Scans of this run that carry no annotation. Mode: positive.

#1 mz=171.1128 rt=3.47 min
1. 55.0546 (8)
2. 57.0577 (10)
3. 72.0445 (24)
4. 83.0850 (9)
5. 84.0809 (10)
6. 89.0706 (14)
7. 108.0803 (10)
8. 125.1075 (100)
9. 126.0915 (4)
10. 171.1131 (98)

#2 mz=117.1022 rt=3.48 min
1. 61.9711 (6)
2. 72.0444 (53)
3. 74.0964 (100)
4. 81.0328 (5)
5. 86.9547 (5)
6. 94.8949 (6)
7. 100.0756 (54)
8. 110.9786 (5)
9. 117.1025 (25)

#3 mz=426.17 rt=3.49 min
1. 152.0622 (29)
2. 173.0662 (17)
3. 180.0812 (27)
4. 181.0847 (27)
5. 191.0690 (23)
6. 205.0765 (34)
7. 206.0804 (47)
8. 207.0912 (91)
9. 208.0952 (100)
10. 380.1504 (23)

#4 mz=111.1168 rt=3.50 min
1. 53.0022 (6)
2. 55.0544 (32)
3. 57.0704 (3)
4. 67.0543 (5)
5. 69.0700 (100)
6. 70.0654 (3)
7. 83.0606 (5)
8. 94.0648 (3)

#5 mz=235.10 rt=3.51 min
1. 62.9294 (51)
2. 91.0544 (37)
3. 119.0496 (100)
4. 137.0593 (4)
5. 169.8719 (4)
6. 187.8828 (86)
7. 188.8860 (15)
8. 210.8993 (31)
9. 211.9021 (29)
10. 217.0835 (4)

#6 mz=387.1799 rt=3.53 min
1. 53.0390 (9)
2. 65.0387 (12)
3. 79.0545 (8)
4. 91.0543 (37)
5. 93.0699 (14)
6. 95.0493 (8)
7. 103.0544 (8)
8. 105.0701 (100)
9. 119.0495 (74)
10. 121.0643 (9)

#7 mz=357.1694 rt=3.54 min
1. 65.0388 (11)
2. 67.0543 (3)
3. 91.0544 (36)
4. 119.0497 (100)

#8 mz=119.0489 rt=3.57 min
1. 59.0627 (4)
2. 65.0387 (30)
3. 91.0543 (100)
4. 109.0644 (5)
5. 119.0497 (39)

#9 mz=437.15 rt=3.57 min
1. 152.0622 (25)
2. 165.0702 (14)
3. 180.0813 (32)
4. 190.0661 (25)
5. 192.0838 (12)
6. 205.0766 (32)
7. 206.0824 (19)
8. 207.0912 (100)
9. 235.0966 (15)
10. 391.1328 (20)

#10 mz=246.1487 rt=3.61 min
1. 94.0649 (34)
2. 111.0442 (100)
3. 146.0599 (17)
4. 158.0961 (8)
5. 186.0906 (17)
6. 204.1022 (15)
7. 246.1483 (17)

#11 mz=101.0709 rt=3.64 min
1. 59.0607 (100)
2. 60.0449 (11)
3. 101.0713 (3)

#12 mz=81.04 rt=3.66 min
1. 53.9978 (39)
2. 54.0343 (100)
3. 62.0624 (2)

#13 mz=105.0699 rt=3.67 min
1. 53.0389 (16)
2. 79.0544 (36)
3. 103.0476 (4)
4. 103.0545 (19)
5. 105.0702 (100)

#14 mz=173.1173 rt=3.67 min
1. 53.0026 (4)
2. 57.0700 (4)
3. 67.0545 (28)
4. 71.0491 (7)
5. 85.0651 (85)
6. 95.0495 (12)
7. 113.0600 (100)
8. 130.1585 (5)

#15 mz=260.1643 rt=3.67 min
1. 67.0544 (4)
2. 94.0648 (36)
3. 111.0441 (100)
4. 113.0601 (11)
5. 141.0539 (12)
6. 146.0603 (11)
7. 183.1032 (7)
8. 186.0909 (12)
9. 204.1026 (12)
10. 260.1663 (15)

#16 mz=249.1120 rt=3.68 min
1. 59.0493 (6)
2. 65.0386 (17)
3. 67.0544 (13)
4. 91.0542 (44)
5. 95.0494 (54)
6. 113.0601 (18)
7. 119.0496 (100)
8. 161.0966 (7)
9. 232.0292 (6)
10. 249.1130 (6)

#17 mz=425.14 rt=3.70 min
1. 152.0623 (20)
2. 165.0708 (14)
3. 178.0654 (8)
4. 180.0820 (24)
5. 190.0661 (17)
6. 192.0675 (7)
7. 205.0765 (30)
8. 206.0833 (20)
9. 207.0914 (100)
10. 235.0965 (18)

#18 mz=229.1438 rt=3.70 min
1. 55.0547 (20)
2. 67.0545 (11)
3. 70.0649 (5)
4. 83.0492 (100)
5. 85.0648 (11)
6. 95.0855 (7)
7. 113.0236 (7)
8. 113.0600 (24)
9. 141.0909 (14)
10. 151.0747 (3)

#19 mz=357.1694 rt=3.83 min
1. 65.0387 (11)
2. 67.0543 (3)
3. 83.0492 (2)
4. 91.0543 (33)
5. 105.0702 (2)
6. 119.0497 (100)

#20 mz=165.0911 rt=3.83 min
1. 66.0339 (24)
2. 91.0543 (54)
3. 105.0702 (41)
4. 107.0600 (46)
5. 119.0854 (35)
6. 123.0803 (67)
7. 124.0866 (35)
8. 147.0800 (100)
9. 148.0866 (35)
10. 165.0906 (74)

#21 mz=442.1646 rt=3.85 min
1. 152.0621 (18)
2. 180.0813 (24)
3. 181.0850 (28)
4. 190.0659 (18)
5. 191.0682 (22)
6. 205.0764 (21)
7. 206.0802 (35)
8. 207.0913 (76)
9. 208.0954 (100)
10. 236.1012 (18)

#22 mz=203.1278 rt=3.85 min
1. 55.0543 (3)
2. 57.0704 (5)
3. 59.0493 (17)
4. 83.0492 (5)
5. 87.0441 (13)
6. 101.0597 (62)
7. 111.0442 (100)
8. 122.1407 (2)
9. 129.0543 (6)
10. 185.1173 (14)

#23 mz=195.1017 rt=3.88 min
1. 89.0595 (3)
2. 91.0543 (8)
3. 93.0699 (15)
4. 95.0494 (15)
5. 109.0644 (7)
6. 111.0807 (76)
7. 135.0811 (8)
8. 137.0590 (24)
9. 153.0916 (100)
10. 195.1019 (35)

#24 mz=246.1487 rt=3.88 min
1. 83.0491 (3)
2. 94.0649 (34)
3. 111.0441 (100)
4. 118.0652 (3)
5. 143.0731 (3)
6. 146.0602 (23)
7. 158.0960 (9)
8. 186.0907 (18)
9. 204.1021 (16)
10. 246.1482 (19)

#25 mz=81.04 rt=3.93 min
1. 53.9977 (37)
2. 54.0343 (100)

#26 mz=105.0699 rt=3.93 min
1. 51.0231 (3)
2. 53.0389 (20)
3. 71.8835 (3)
4. 74.9199 (3)
5. 79.0545 (39)
6. 95.0495 (5)
7. 103.0544 (26)
8. 105.0701 (100)

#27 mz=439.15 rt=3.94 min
1. 152.0623 (23)
2. 153.0703 (11)
3. 165.0705 (13)
4. 180.0813 (31)
5. 190.0660 (27)
6. 192.0801 (13)
7. 205.0767 (35)
8. 206.0831 (20)
9. 207.0914 (100)
10. 235.0964 (24)

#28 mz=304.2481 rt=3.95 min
1. 53.0024 (5)
2. 55.0548 (10)
3. 69.0700 (71)
4. 71.0492 (3)
5. 83.0858 (3)
6. 111.1164 (100)
7. 115.0539 (8)
8. 143.0488 (3)
9. 199.1687 (13)
10. 201.0554 (7)

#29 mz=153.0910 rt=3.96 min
1. 53.0389 (5)
2. 55.0182 (2)
3. 55.0547 (3)
4. 67.0544 (4)
5. 91.0543 (15)
6. 93.0701 (24)
7. 95.0495 (13)
8. 110.0597 (4)
9. 111.0808 (100)
10. 153.0919 (13)

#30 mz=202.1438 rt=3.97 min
1. 55.0547 (14)
2. 58.0655 (3)
3. 79.0865 (3)
4. 85.0650 (4)
5. 95.1154 (3)
6. 102.0909 (12)
7. 114.1280 (100)
8. 156.1389 (15)
9. 160.1328 (23)

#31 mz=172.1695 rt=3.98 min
1. 53.0023 (1)
2. 57.0702 (10)
3. 60.0445 (19)
4. 74.0964 (4)
5. 116.1068 (22)
6. 130.1585 (14)
7. 138.1094 (1)
8. 172.1693 (100)

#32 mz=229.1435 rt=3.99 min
1. 55.0544 (32)
2. 67.0544 (10)
3. 70.0649 (11)
4. 83.0493 (100)
5. 83.0851 (13)
6. 111.0808 (30)
7. 113.0600 (28)
8. 141.0909 (14)
9. 151.0747 (11)
10. 171.1008 (11)

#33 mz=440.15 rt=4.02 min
1. 152.0625 (27)
2. 180.0814 (27)
3. 181.0851 (36)
4. 190.0660 (27)
5. 191.0691 (39)
6. 205.0764 (26)
7. 206.0802 (40)
8. 207.0916 (83)
9. 208.0958 (100)
10. 236.1016 (36)

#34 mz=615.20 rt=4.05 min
1. 152.0626 (35)
2. 165.0705 (100)
3. 178.0790 (41)
4. 190.0657 (72)
5. 191.0739 (41)
6. 192.0802 (96)
7. 207.0908 (46)
8. 235.0969 (30)
9. 261.1000 (34)
10. 383.1200 (30)

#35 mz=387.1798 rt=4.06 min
1. 53.0390 (8)
2. 65.0387 (3)
3. 69.0335 (5)
4. 79.0545 (11)
5. 91.0543 (13)
6. 93.0700 (9)
7. 103.0545 (7)
8. 105.0702 (100)
9. 119.0497 (20)
10. 121.0646 (10)

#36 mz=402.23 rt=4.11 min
1. 65.0386 (3)
2. 67.0544 (3)
3. 69.0334 (3)
4. 91.0543 (23)
5. 105.0702 (4)
6. 119.0496 (100)
7. 191.1443 (3)
8. 209.1532 (7)
9. 237.1128 (12)
10. 386.2550 (2)

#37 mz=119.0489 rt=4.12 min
1. 65.0386 (30)
2. 83.0851 (4)
3. 91.0544 (100)
4. 110.0794 (4)
5. 119.0497 (48)

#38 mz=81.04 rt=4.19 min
1. 53.0389 (4)
2. 53.9977 (40)
3. 54.0342 (100)
4. 57.0369 (2)
5. 59.9698 (2)

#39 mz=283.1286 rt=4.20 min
1. 56.0497 (6)
2. 83.0600 (7)
3. 84.0444 (50)
4. 84.0811 (7)
5. 109.0644 (100)
6. 130.0500 (42)
7. 137.0591 (38)
8. 147.0767 (8)
9. 154.0863 (16)
10. 178.0857 (6)

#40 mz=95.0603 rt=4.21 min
1. 53.9977 (100)
2. 54.0343 (76)
3. 67.0544 (4)
4. 95.0598 (17)

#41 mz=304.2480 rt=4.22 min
1. 53.0027 (8)
2. 55.0547 (12)
3. 67.0544 (3)
4. 69.0700 (80)
5. 84.0444 (4)
6. 111.1164 (100)
7. 130.0501 (7)
8. 147.0768 (3)
9. 199.1684 (11)

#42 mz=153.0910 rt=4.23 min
1. 53.0389 (5)
2. 65.0386 (3)
3. 67.0544 (5)
4. 79.0544 (6)
5. 91.0543 (13)
6. 93.0700 (22)
7. 95.0495 (14)
8. 107.0856 (3)
9. 111.0808 (100)
10. 153.0919 (14)

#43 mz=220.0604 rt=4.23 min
1. 62.9294 (17)
2. 89.0389 (18)
3. 91.0545 (33)
4. 118.0652 (53)
5. 146.0603 (40)
6. 174.0551 (40)
7. 187.8831 (30)
8. 192.0649 (64)
9. 196.8821 (15)
10. 220.0595 (100)

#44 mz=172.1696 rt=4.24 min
1. 53.0023 (1)
2. 55.0182 (1)
3. 57.0701 (9)
4. 60.0444 (16)
5. 62.9293 (1)
6. 67.0544 (1)
7. 74.0964 (3)
8. 116.1068 (21)
9. 130.1587 (18)
10. 172.1692 (100)

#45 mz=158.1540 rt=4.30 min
1. 53.0026 (3)
2. 55.0543 (8)
3. 57.0701 (16)
4. 67.0544 (1)
5. 80.0484 (1)
6. 83.0492 (9)
7. 102.0910 (39)
8. 126.0916 (2)
9. 140.1074 (2)
10. 158.1549 (100)

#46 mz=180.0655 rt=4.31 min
1. 51.0232 (3)
2. 53.0390 (20)
3. 56.9652 (11)
4. 77.0384 (2)
5. 81.0337 (2)
6. 95.0495 (5)
7. 105.0334 (100)
8. 180.0659 (2)

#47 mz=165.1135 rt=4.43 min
1. 66.0340 (36)
2. 79.0538 (3)
3. 83.0606 (17)
4. 91.0543 (5)
5. 107.0604 (100)
6. 119.0608 (4)
7. 123.0806 (4)
8. 124.0866 (70)
9. 148.0866 (56)
10. 165.1131 (39)

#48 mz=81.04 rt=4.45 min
1. 53.0389 (4)
2. 53.9978 (46)
3. 54.0343 (100)
4. 76.9397 (3)

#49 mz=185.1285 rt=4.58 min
1. 69.0334 (5)
2. 70.0650 (13)
3. 98.0601 (51)
4. 100.0755 (5)
5. 125.1076 (19)
6. 126.0915 (100)
7. 143.1184 (10)
8. 185.1290 (22)

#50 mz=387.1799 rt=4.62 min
1. 53.0389 (3)
2. 69.0334 (3)
3. 79.0539 (10)
4. 91.0544 (14)
5. 93.0700 (9)
6. 95.0486 (3)
7. 103.0545 (8)
8. 105.0702 (100)
9. 119.0497 (18)
10. 121.0646 (7)

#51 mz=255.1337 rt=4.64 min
1. 56.0497 (18)
2. 81.0336 (40)
3. 84.0445 (100)
4. 84.0811 (85)
5. 109.0289 (41)
6. 130.0501 (82)
7. 150.0914 (54)
8. 167.1172 (20)
9. 213.1244 (30)
10. 255.1352 (68)

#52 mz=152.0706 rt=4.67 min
1. 59.0493 (9)
2. 65.0386 (9)
3. 96.0442 (7)
4. 106.0650 (20)
5. 107.0731 (19)
6. 108.0804 (9)
7. 110.0597 (25)
8. 124.0762 (9)
9. 134.0963 (6)
10. 152.0712 (100)

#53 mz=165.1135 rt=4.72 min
1. 66.0340 (41)
2. 83.0606 (8)
3. 107.0603 (100)
4. 119.0607 (2)
5. 124.0865 (55)
6. 137.0699 (2)
7. 147.0564 (2)
8. 148.0867 (59)
9. 165.1128 (35)

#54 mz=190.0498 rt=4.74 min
1. 81.0338 (8)
2. 89.0389 (19)
3. 110.0597 (35)
4. 116.0496 (23)
5. 116.0710 (3)
6. 130.0658 (6)
7. 134.0594 (4)
8. 162.0550 (100)
9. 190.0511 (49)

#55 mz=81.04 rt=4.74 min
1. 53.0388 (3)
2. 53.9978 (33)
3. 54.0343 (100)

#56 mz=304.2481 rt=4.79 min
1. 53.0027 (6)
2. 55.0547 (12)
3. 69.0699 (84)
4. 83.0857 (3)
5. 85.0285 (5)
6. 111.1173 (100)
7. 199.1683 (14)

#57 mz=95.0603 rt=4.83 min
1. 53.9977 (100)
2. 54.0342 (72)
3. 68.0496 (2)
4. 95.0600 (26)

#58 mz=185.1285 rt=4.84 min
1. 69.0335 (7)
2. 70.0650 (14)
3. 98.0601 (60)
4. 100.0755 (6)
5. 125.1076 (17)
6. 126.0916 (100)
7. 143.1186 (11)
8. 185.1290 (21)

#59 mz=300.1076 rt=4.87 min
1. 85.0285 (13)
2. 96.0442 (3)
3. 109.0526 (19)
4. 124.0761 (100)
5. 162.0217 (6)

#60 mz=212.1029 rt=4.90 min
1. 58.0656 (11)
2. 72.0811 (7)
3. 83.0607 (21)
4. 90.0911 (7)
5. 96.0683 (8)
6. 109.0763 (19)
7. 123.0106 (9)
8. 124.0867 (100)
9. 166.0972 (22)
10. 170.0926 (21)

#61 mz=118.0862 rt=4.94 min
1. 58.0655 (100)
2. 59.0730 (7)
3. 76.0759 (11)
4. 100.0754 (24)
5. 118.0857 (54)

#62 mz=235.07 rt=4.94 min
1. 62.9293 (58)
2. 80.0497 (5)
3. 91.0542 (5)
4. 110.0596 (100)
5. 122.0267 (6)
6. 187.8826 (98)
7. 188.8862 (26)
8. 194.1000 (23)
9. 210.8994 (31)
10. 211.9020 (35)

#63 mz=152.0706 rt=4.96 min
1. 59.0493 (5)
2. 65.0386 (7)
3. 69.0699 (3)
4. 95.0126 (100)
5. 96.0442 (20)
6. 106.0649 (5)
7. 110.0598 (20)
8. 124.0394 (10)
9. 124.0761 (5)
10. 152.0711 (45)

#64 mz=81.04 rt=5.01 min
1. 53.0389 (12)
2. 53.9977 (35)
3. 54.0342 (100)
4. 56.0740 (2)

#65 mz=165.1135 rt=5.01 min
1. 66.0340 (34)
2. 83.0605 (8)
3. 95.0125 (6)
4. 107.0602 (100)
5. 124.0865 (60)
6. 140.0586 (2)
7. 148.0866 (64)
8. 165.1128 (29)

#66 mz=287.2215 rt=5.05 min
1. 55.0546 (11)
2. 67.0549 (5)
3. 69.0699 (85)
4. 83.0857 (5)
5. 85.0285 (25)
6. 86.0316 (7)
7. 111.1172 (100)
8. 119.9093 (5)
9. 158.1001 (4)
10. 193.2138 (5)

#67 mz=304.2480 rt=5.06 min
1. 53.0027 (5)
2. 55.0546 (12)
3. 69.0699 (73)
4. 83.0857 (3)
5. 85.0285 (3)
6. 111.1172 (100)
7. 130.0653 (9)
8. 199.1679 (11)

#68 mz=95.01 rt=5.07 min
1. 53.9977 (100)
2. 54.0342 (78)
3. 67.0294 (2)
4. 67.0543 (2)
5. 68.0496 (5)
6. 95.0125 (38)

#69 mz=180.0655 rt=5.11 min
1. 51.0231 (3)
2. 53.0390 (20)
3. 56.9652 (21)
4. 77.0384 (2)
5. 95.0495 (5)
6. 97.9910 (2)
7. 105.0334 (100)
8. 116.0022 (2)

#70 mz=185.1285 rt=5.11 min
1. 69.0335 (5)
2. 70.0654 (13)
3. 98.0601 (57)
4. 100.0754 (6)
5. 125.1076 (19)
6. 126.0916 (100)
7. 143.1186 (11)
8. 167.0537 (3)
9. 185.1291 (24)

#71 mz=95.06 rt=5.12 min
1. 53.9977 (100)
2. 54.0342 (68)
3. 68.0496 (4)
4. 95.0600 (30)

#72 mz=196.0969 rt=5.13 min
1. 65.0387 (35)
2. 93.0333 (6)
3. 98.9839 (7)
4. 100.0754 (6)
5. 121.0279 (100)
6. 136.0754 (7)
7. 139.0703 (9)
8. 150.0917 (14)
9. 178.0852 (17)
10. 196.0975 (47)

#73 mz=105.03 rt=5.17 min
1. 51.0231 (19)
2. 53.0390 (100)
3. 77.0384 (7)
4. 95.0485 (24)
5. 105.0331 (59)

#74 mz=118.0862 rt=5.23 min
1. 56.0278 (3)
2. 58.0656 (100)
3. 59.0734 (7)
4. 72.0444 (6)
5. 72.0804 (4)
6. 76.0753 (40)
7. 100.0754 (44)
8. 102.1281 (4)
9. 118.0860 (51)

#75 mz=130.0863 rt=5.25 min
1. 58.0655 (9)
2. 62.0355 (5)
3. 70.0649 (6)
4. 71.0605 (5)
5. 74.0964 (6)
6. 84.0444 (10)
7. 84.0809 (55)
8. 85.0285 (13)
9. 112.0757 (100)
10. 130.0867 (75)

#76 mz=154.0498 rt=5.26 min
1. 68.0130 (27)
2. 80.0498 (33)
3. 95.0239 (21)
4. 108.0442 (43)
5. 112.0397 (14)
6. 136.0393 (28)
7. 136.0513 (10)
8. 136.0754 (17)
9. 140.0350 (12)
10. 154.0504 (100)

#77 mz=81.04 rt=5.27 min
1. 53.0389 (5)
2. 53.9977 (45)
3. 54.0343 (100)

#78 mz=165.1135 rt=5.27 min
1. 66.0340 (31)
2. 83.0599 (10)
3. 95.0126 (7)
4. 95.0600 (3)
5. 107.0604 (100)
6. 124.0867 (58)
7. 148.0869 (58)
8. 165.1131 (32)

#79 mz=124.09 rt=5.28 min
1. 80.0497 (3)
2. 81.0578 (3)
3. 83.0606 (3)
4. 95.0125 (100)
5. 96.0442 (3)
6. 96.0808 (4)
7. 109.0525 (11)
8. 124.0867 (47)

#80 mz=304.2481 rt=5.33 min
1. 53.0024 (4)
2. 55.0544 (11)
3. 69.0700 (72)
4. 111.1164 (100)
5. 130.0656 (12)
6. 199.1684 (11)

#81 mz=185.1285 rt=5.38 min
1. 69.0335 (7)
2. 70.0649 (14)
3. 98.0601 (56)
4. 100.0756 (5)
5. 125.1077 (17)
6. 126.0916 (100)
7. 143.1185 (9)
8. 185.1292 (26)

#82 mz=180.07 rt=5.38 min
1. 51.0231 (4)
2. 53.0390 (23)
3. 56.9652 (23)
4. 77.0384 (3)
5. 81.0336 (2)
6. 95.0497 (5)
7. 97.9911 (2)
8. 105.0335 (100)
9. 116.0023 (3)

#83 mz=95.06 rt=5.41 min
1. 53.9977 (100)
2. 54.0343 (75)
3. 68.0496 (14)
4. 95.0600 (64)

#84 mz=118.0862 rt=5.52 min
1. 53.0389 (3)
2. 58.0655 (100)
3. 59.0493 (4)
4. 59.0730 (8)
5. 63.0070 (3)
6. 72.0444 (5)
7. 72.0804 (7)
8. 76.0759 (38)
9. 100.0751 (39)
10. 118.0858 (59)

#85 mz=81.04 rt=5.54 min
1. 53.0389 (2)
2. 53.9977 (35)
3. 54.0342 (100)

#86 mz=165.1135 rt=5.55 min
1. 59.0493 (4)
2. 66.0340 (42)
3. 83.0606 (11)
4. 95.0125 (3)
5. 101.0250 (4)
6. 107.0604 (100)
7. 119.0361 (3)
8. 124.0866 (57)
9. 148.0869 (67)
10. 165.1132 (36)

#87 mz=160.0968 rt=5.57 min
1. 55.0546 (4)
2. 56.0497 (11)
3. 59.0493 (3)
4. 86.0603 (8)
5. 98.0600 (8)
6. 98.0969 (3)
7. 100.0753 (100)
8. 101.0597 (8)
9. 142.0865 (13)
10. 160.0967 (11)

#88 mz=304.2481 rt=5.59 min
1. 53.0026 (5)
2. 55.0547 (11)
3. 69.0699 (78)
4. 83.0850 (3)
5. 85.0285 (3)
6. 111.1174 (100)
7. 130.0652 (6)
8. 199.1679 (14)

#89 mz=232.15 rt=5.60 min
1. 55.0666 (2)
2. 57.0336 (3)
3. 60.0809 (4)
4. 70.0271 (2)
5. 73.1011 (3)
6. 85.0286 (100)
7. 173.0814 (14)
8. 232.1528 (32)

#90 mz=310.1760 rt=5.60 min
1. 83.0599 (3)
2. 84.0444 (66)
3. 85.0286 (30)
4. 91.0542 (51)
5. 129.0654 (12)
6. 130.0500 (100)
7. 136.0754 (8)
8. 147.0768 (6)
9. 248.0906 (4)
10. 265.1161 (12)

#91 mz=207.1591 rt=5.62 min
1. 55.0546 (13)
2. 57.0701 (39)
3. 83.0606 (9)
4. 89.0596 (100)
5. 101.0963 (17)
6. 110.0607 (9)
7. 124.0865 (26)
8. 133.0858 (17)
9. 151.0958 (7)
10. 165.1125 (32)

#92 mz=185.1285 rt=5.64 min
1. 69.0335 (5)
2. 70.0650 (14)
3. 98.0602 (56)
4. 100.0757 (5)
5. 125.1077 (18)
6. 126.0916 (100)
7. 143.1185 (9)
8. 170.0800 (2)
9. 185.1289 (23)

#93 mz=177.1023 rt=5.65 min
1. 69.9244 (2)
2. 70.0649 (2)
3. 80.0491 (80)
4. 98.0600 (20)
5. 129.9138 (2)
6. 135.0558 (3)
7. 136.0483 (2)
8. 140.9416 (2)
9. 146.0603 (2)
10. 177.1022 (100)

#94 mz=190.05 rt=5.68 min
1. 81.0336 (14)
2. 89.0388 (14)
3. 98.0601 (4)
4. 110.0596 (100)
5. 116.0497 (19)
6. 130.0248 (5)
7. 134.0610 (4)
8. 149.0229 (4)
9. 162.0549 (67)
10. 190.0510 (36)

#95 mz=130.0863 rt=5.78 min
1. 54.0300 (5)
2. 57.0700 (14)
3. 58.0655 (23)
4. 74.0964 (6)
5. 84.0810 (65)
6. 85.0285 (14)
7. 97.9423 (6)
8. 112.0756 (100)
9. 122.0165 (6)
10. 130.0866 (67)

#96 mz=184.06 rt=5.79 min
1. 53.0389 (7)
2. 79.0178 (6)
3. 95.0126 (5)
4. 109.0288 (100)
5. 110.0597 (5)
6. 125.0241 (6)
7. 138.0555 (19)
8. 148.0391 (27)
9. 166.0506 (50)
10. 184.0613 (22)

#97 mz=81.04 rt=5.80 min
1. 53.9978 (38)
2. 54.0342 (100)
3. 66.0207 (2)

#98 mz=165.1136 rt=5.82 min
1. 66.0340 (44)
2. 83.0599 (17)
3. 107.0603 (100)
4. 124.0867 (59)
5. 148.0865 (77)
6. 165.1130 (37)

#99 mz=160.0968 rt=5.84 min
1. 55.0546 (5)
2. 59.0493 (6)
3. 72.0810 (6)
4. 86.0596 (8)
5. 98.0601 (7)
6. 98.0960 (9)
7. 100.0754 (100)
8. 101.0597 (7)
9. 142.0868 (28)
10. 160.0968 (36)

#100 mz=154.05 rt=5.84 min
1. 80.0491 (30)
2. 95.0600 (10)
3. 108.0441 (57)
4. 110.0597 (11)
5. 112.0397 (22)
6. 126.0554 (25)
7. 136.0394 (35)
8. 136.0754 (21)
9. 140.0335 (26)
10. 154.0504 (100)

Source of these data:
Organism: Homo sapiens
MS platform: Q Exactive
Run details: clinical group: resistant hypertension patients; smoking: Smoker; method: pHILIC, Q Exactive, positive mode MS/MS; extract: chloroform/methanol/water (1:3:1); material: urine
Project: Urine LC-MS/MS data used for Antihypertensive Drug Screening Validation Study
